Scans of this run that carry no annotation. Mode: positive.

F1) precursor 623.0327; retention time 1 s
- 269.938/3
- 287.951/4
- 289.943/4
- 290.924/4
- 291.942/4
- 309.955/4
- 331.956/10
- 351.964/9
- 353.949/4
- 373.965/5
- 391.974/3
- 393.972/22
- 395.966/4
- 413.976/14
- 415.975/12
- 455.989/20
- 457.987/8
- 475.994/24
- 477.989/38
- 478.988/4
- 495.995/3
- 540.006/100
- 541.008/13
- 558.016/33
- 559.016/5
- 623.032/96

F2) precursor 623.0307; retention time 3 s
- 269.934/4
- 287.945/4
- 289.949/7
- 290.933/4
- 309.949/4
- 311.947/4
- 329.964/5
- 331.950/13
- 333.951/4
- 349.967/4
- 351.961/9
- 352.946/4
- 353.958/6
- 373.960/5
- 393.971/26
- 395.971/5
- 413.977/16
- 414.972/4
- 415.971/15
- 455.987/18
- 457.983/8
- 475.994/24
- 477.987/41
- 478.986/4
- 540.006/100
- 541.008/12
- 558.018/34
- 623.030/93

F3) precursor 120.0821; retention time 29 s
- 101.037/6
- 102.023/9
- 102.052/9
- 103.056/100
- 104.021/5
- 104.059/12
- 120.080/15

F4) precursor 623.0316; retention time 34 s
- 147.117/10
- 267.946/5
- 269.934/6
- 289.944/14
- 290.926/5
- 291.940/6
- 309.945/5
- 311.947/7
- 329.954/8
- 331.950/13
- 333.938/5
- 351.958/8
- 391.980/5
- 393.969/23
- 411.985/5
- 413.976/13
- 415.965/17
- 416.985/4
- 455.984/26
- 457.979/7
- 475.991/17
- 477.907/6
- 477.988/36
- 539.906/8
- 540.004/92
- 541.006/15
- 558.015/30
- 623.034/100

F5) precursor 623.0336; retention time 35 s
- 269.939/7
- 287.942/6
- 289.943/9
- 311.945/6
- 329.957/5
- 331.947/6
- 333.944/5
- 349.956/5
- 351.956/8
- 352.948/4
- 353.962/8
- 391.960/5
- 393.922/5
- 393.972/20
- 395.973/5
- 413.972/17
- 415.974/12
- 455.989/22
- 457.984/10
- 475.993/24
- 477.987/38
- 478.975/5
- 540.007/100
- 541.004/13
- 557.947/6
- 558.019/26
- 559.024/5
- 623.031/77

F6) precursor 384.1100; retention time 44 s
- 120.078/6
- 128.041/5
- 136.065/20
- 137.045/9
- 144.082/18
- 156.074/6
- 162.080/34
- 187.106/6
- 188.058/21
- 192.048/21
- 203.051/6
- 206.071/16
- 212.097/5
- 229.114/7
- 234.061/17
- 240.036/6
- 240.057/5
- 241.039/8
- 251.073/9
- 252.074/100
- 253.044/12
- 253.078/21
- 254.073/5
- 254.107/8
- 266.151/5
- 282.100/8
- 313.936/5
- 327.117/5

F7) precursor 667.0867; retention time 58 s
- 185.969/5
- 203.244/6
- 270.063/6
- 288.879/5
- 305.102/5
- 383.112/5
- 390.023/6
- 453.693/5
- 462.051/6
- 478.002/10
- 540.019/18
- 557.563/5
- 571.018/5
- 622.025/100
- 623.025/16

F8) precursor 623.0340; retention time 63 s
- 125.994/5
- 248.984/4
- 269.942/6
- 287.949/6
- 289.945/8
- 290.925/5
- 291.940/6
- 311.952/4
- 329.960/7
- 331.955/13
- 349.955/4
- 351.957/9
- 352.945/5
- 353.954/6
- 373.960/6
- 393.969/19
- 395.961/4
- 413.977/16
- 415.970/13
- 455.987/20
- 457.972/6
- 475.995/21
- 477.990/39
- 478.993/7
- 540.008/100
- 541.008/10
- 558.018/31
- 623.033/74

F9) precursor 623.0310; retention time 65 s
- 204.975/5
- 248.980/4
- 289.943/7
- 290.927/4
- 291.942/4
- 309.951/3
- 331.948/8
- 333.948/5
- 351.958/11
- 352.945/5
- 353.953/6
- 373.962/4
- 391.972/5
- 393.971/23
- 395.975/3
- 413.976/19
- 415.970/16
- 455.989/19
- 457.980/5
- 475.992/24
- 477.989/44
- 478.983/6
- 494.009/4
- 540.007/100
- 541.009/14
- 558.019/30
- 559.022/4
- 623.032/87

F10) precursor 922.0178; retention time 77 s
- 219.993/5
- 294.980/5
- 301.077/11
- 545.302/8
- 922.016/100

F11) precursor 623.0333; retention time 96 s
- 168.006/4
- 269.937/5
- 287.949/4
- 289.946/9
- 291.943/6
- 329.958/5
- 331.954/11
- 333.953/6
- 351.957/8
- 353.954/4
- 371.969/4
- 373.968/5
- 393.972/27
- 395.959/5
- 411.984/4
- 413.977/16
- 415.973/15
- 416.969/5
- 455.989/22
- 457.983/7
- 475.992/30
- 477.988/50
- 478.979/4
- 540.006/100
- 541.008/17
- 558.019/38
- 559.024/6
- 623.032/94

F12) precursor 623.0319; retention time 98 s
- 245.934/4
- 269.937/5
- 274.939/4
- 287.950/5
- 289.941/9
- 290.934/5
- 292.925/4
- 329.967/6
- 331.954/11
- 333.951/5
- 349.963/4
- 351.960/9
- 352.952/4
- 353.956/5
- 393.971/22
- 395.968/4
- 413.977/16
- 414.979/4
- 415.973/16
- 455.988/20
- 457.986/8
- 475.995/22
- 477.989/39
- 478.972/5
- 540.009/100
- 541.010/11
- 558.018/35
- 623.035/89

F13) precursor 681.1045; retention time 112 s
- 103.009/4
- 116.073/4
- 196.990/4
- 253.019/5
- 262.990/4
- 339.022/5
- 395.973/5
- 409.076/4
- 413.981/4
- 453.099/5
- 477.988/5
- 493.943/5
- 497.159/4
- 540.007/8
- 557.992/5
- 562.029/4
- 599.004/4
- 602.017/4
- 621.964/22
- 622.024/100
- 623.000/14

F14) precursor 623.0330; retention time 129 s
- 125.993/5
- 269.936/6
- 274.936/4
- 287.950/5
- 289.942/10
- 290.925/7
- 291.941/5
- 292.921/5
- 311.948/4
- 331.953/18
- 333.953/4
- 351.961/10
- 353.953/5
- 391.972/4
- 393.968/25
- 411.989/4
- 413.978/17
- 415.972/15
- 416.967/4
- 455.984/20
- 457.986/5
- 475.994/23
- 477.988/40
- 478.987/6
- 540.005/100
- 541.014/12
- 558.016/38
- 623.033/90

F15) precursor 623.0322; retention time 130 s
- 204.974/4
- 269.938/5
- 287.952/6
- 289.945/9
- 290.927/7
- 292.930/5
- 329.959/5
- 331.954/13
- 333.947/5
- 351.957/8
- 353.953/6
- 391.978/4
- 393.972/28
- 395.969/5
- 411.985/4
- 413.974/15
- 414.960/4
- 415.975/17
- 455.989/18
- 457.984/9
- 475.993/24
- 476.999/4
- 477.990/37
- 478.984/6
- 540.005/100
- 541.015/11
- 558.017/35
- 623.031/85

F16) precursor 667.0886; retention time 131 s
- 144.044/1
- 239.086/2
- 291.925/1
- 359.181/1
- 393.978/1
- 430.946/1
- 443.078/1
- 455.988/2
- 460.015/1
- 475.984/2
- 477.978/2
- 496.134/1
- 539.969/3
- 540.012/11
- 540.988/2
- 557.979/2
- 558.033/2
- 559.069/1
- 621.295/1
- 621.807/2
- 621.864/5
- 622.026/100
- 622.243/2
- 622.888/1
- 622.959/2
- 623.038/16
- 623.877/2
- 624.049/3

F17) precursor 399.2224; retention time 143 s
- 102.057/6
- 110.074/6
- 116.072/8
- 127.086/7
- 136.063/11
- 155.086/16
- 155.111/6
- 156.077/6
- 162.075/12
- 163.084/8
- 166.037/7
- 171.105/5
- 173.080/5
- 188.056/35
- 189.057/10
- 206.069/29
- 207.060/6
- 213.116/6
- 220.083/7
- 221.092/8
- 229.097/11
- 229.121/15
- 248.079/8
- 266.087/100
- 267.070/11
- 268.101/5
- 301.120/5
- 317.065/5

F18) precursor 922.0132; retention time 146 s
- 145.085/6
- 155.085/5
- 199.181/5
- 245.081/5
- 275.107/6
- 301.077/39
- 373.083/6
- 538.641/5
- 614.126/8
- 683.245/6
- 922.014/100

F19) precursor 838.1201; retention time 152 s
- 138.054/1
- 143.129/1
- 144.025/1
- 144.083/27
- 145.078/1
- 167.935/1
- 171.102/1
- 217.020/1
- 217.098/30
- 218.100/5
- 229.102/1
- 274.093/1
- 277.134/1
- 357.093/1
- 361.149/1
- 416.974/1
- 455.974/2
- 456.174/1
- 463.941/1
- 540.010/2
- 614.117/1
- 621.807/1
- 621.893/4
- 622.029/100
- 622.947/4
- 623.034/14
- 624.012/1
- 721.281/1

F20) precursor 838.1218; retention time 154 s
- 144.030/2
- 144.083/31
- 145.081/4
- 188.071/1
- 215.138/2
- 217.098/30
- 218.100/4
- 361.169/1
- 435.020/1
- 477.993/1
- 540.006/3
- 558.031/2
- 621.891/6
- 622.026/100
- 622.927/3
- 623.029/15
- 623.986/3
- 624.046/4

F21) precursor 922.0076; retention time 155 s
- 217.106/9
- 274.087/7
- 276.120/6
- 288.097/6
- 301.074/14
- 314.194/5
- 367.163/5
- 397.206/5
- 580.233/8
- 593.292/5
- 671.729/5
- 893.427/4
- 922.013/100

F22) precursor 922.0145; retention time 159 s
- 136.077/7
- 143.042/6
- 147.992/7
- 214.140/6
- 279.078/10
- 300.999/7
- 301.075/46
- 302.040/5
- 365.149/8
- 366.181/8
- 372.094/5
- 385.197/8
- 396.182/5
- 678.301/6
- 882.294/5
- 922.016/100

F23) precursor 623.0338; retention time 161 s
- 125.993/5
- 204.976/4
- 269.940/4
- 274.936/4
- 287.946/6
- 289.942/7
- 290.923/5
- 292.927/4
- 329.959/4
- 331.954/11
- 333.947/5
- 349.968/4
- 351.961/9
- 352.943/5
- 393.970/26
- 413.976/16
- 415.973/13
- 455.988/23
- 457.979/4
- 475.991/25
- 477.988/39
- 478.987/4
- 539.905/5
- 540.005/100
- 541.011/17
- 558.018/36
- 559.012/5
- 623.030/83

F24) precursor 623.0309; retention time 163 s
- 125.994/4
- 269.941/4
- 287.946/5
- 289.942/8
- 290.924/6
- 291.938/5
- 309.943/6
- 311.943/4
- 331.952/15
- 351.960/9
- 353.956/6
- 373.959/5
- 393.967/26
- 395.963/6
- 413.976/15
- 415.973/16
- 455.984/24
- 457.983/6
- 475.990/24
- 477.988/39
- 478.998/5
- 539.904/9
- 540.007/100
- 541.009/12
- 558.017/36
- 559.017/6
- 602.018/4
- 623.031/95

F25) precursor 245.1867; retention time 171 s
- 98.071/4
- 114.070/11
- 130.070/10
- 132.078/12
- 137.057/5
- 144.026/5
- 144.049/10
- 144.089/6
- 146.065/11
- 147.049/5
- 154.074/7
- 159.090/16
- 160.110/6
- 170.064/22
- 172.041/32
- 173.112/4
- 183.085/5
- 188.028/5
- 188.073/8
- 190.050/100
- 190.990/5
- 191.060/5
- 200.114/11
- 204.083/7
- 216.930/5
- 217.093/4
- 233.055/5

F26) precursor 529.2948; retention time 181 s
- 126.013/14
- 197.138/12
- 208.066/11
- 209.126/14
- 223.150/13
- 227.145/12
- 229.163/14
- 291.173/12
- 305.229/19
- 315.219/14
- 323.237/11
- 333.227/34
- 350.254/19
- 351.236/24
- 368.258/91
- 369.260/26
- 386.269/96
- 387.273/34
- 404.278/25
- 405.278/17
- 475.254/15
- 476.248/16
- 493.268/47
- 511.285/56
- 512.258/15
- 512.285/20
- 513.292/18
- 529.295/100

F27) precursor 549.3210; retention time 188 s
- 126.024/41
- 185.129/16
- 187.154/12
- 197.131/13
- 209.131/18
- 227.139/19
- 229.161/15
- 251.177/11
- 253.163/17
- 305.226/24
- 307.242/12
- 317.231/25
- 323.236/55
- 324.230/21
- 335.234/64
- 336.245/20
- 353.242/12
- 413.304/12
- 448.250/100
- 449.247/35
- 449.266/41
- 450.251/13
- 460.251/79
- 461.249/21
- 462.247/11
- 466.270/23
- 478.262/43
- 496.257/13

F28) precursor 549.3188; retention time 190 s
- 126.022/33
- 148.007/15
- 163.110/18
- 171.117/13
- 183.116/19
- 208.062/26
- 209.133/21
- 211.149/18
- 227.141/18
- 229.169/16
- 251.189/13
- 317.203/14
- 317.232/24
- 323.236/38
- 335.197/13
- 335.237/40
- 336.242/19
- 413.308/14
- 414.300/18
- 448.253/100
- 449.262/25
- 460.250/42
- 461.224/15
- 461.253/20
- 466.348/17
- 478.256/17
- 479.273/14
- 496.275/15

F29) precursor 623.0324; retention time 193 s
- 125.991/5
- 269.940/5
- 287.946/7
- 289.945/8
- 290.928/6
- 291.939/7
- 292.927/5
- 331.955/18
- 333.957/5
- 349.966/6
- 351.959/13
- 352.949/5
- 353.955/7
- 373.966/8
- 391.979/5
- 393.969/30
- 413.977/20
- 415.974/14
- 455.987/20
- 457.978/8
- 475.993/28
- 476.994/5
- 477.991/42
- 478.997/5
- 540.006/100
- 541.008/12
- 558.015/34
- 623.031/90

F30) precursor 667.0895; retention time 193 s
- 183.148/5
- 213.151/2
- 215.102/3
- 226.121/4
- 228.125/3
- 229.142/3
- 240.119/3
- 244.135/3
- 272.133/3
- 302.119/3
- 312.130/3
- 372.183/2
- 413.987/3
- 458.218/4
- 476.142/2
- 477.985/4
- 490.125/3
- 539.959/3
- 539.998/13
- 540.979/3
- 558.013/4
- 599.619/3
- 621.922/11
- 622.030/100
- 623.025/15
- 624.016/3

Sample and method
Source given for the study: animalia
Mass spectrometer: maXis
Preparation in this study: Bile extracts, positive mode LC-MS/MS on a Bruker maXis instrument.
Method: positive mode LC-MS/MS, maXis
Material: bile
Dataset: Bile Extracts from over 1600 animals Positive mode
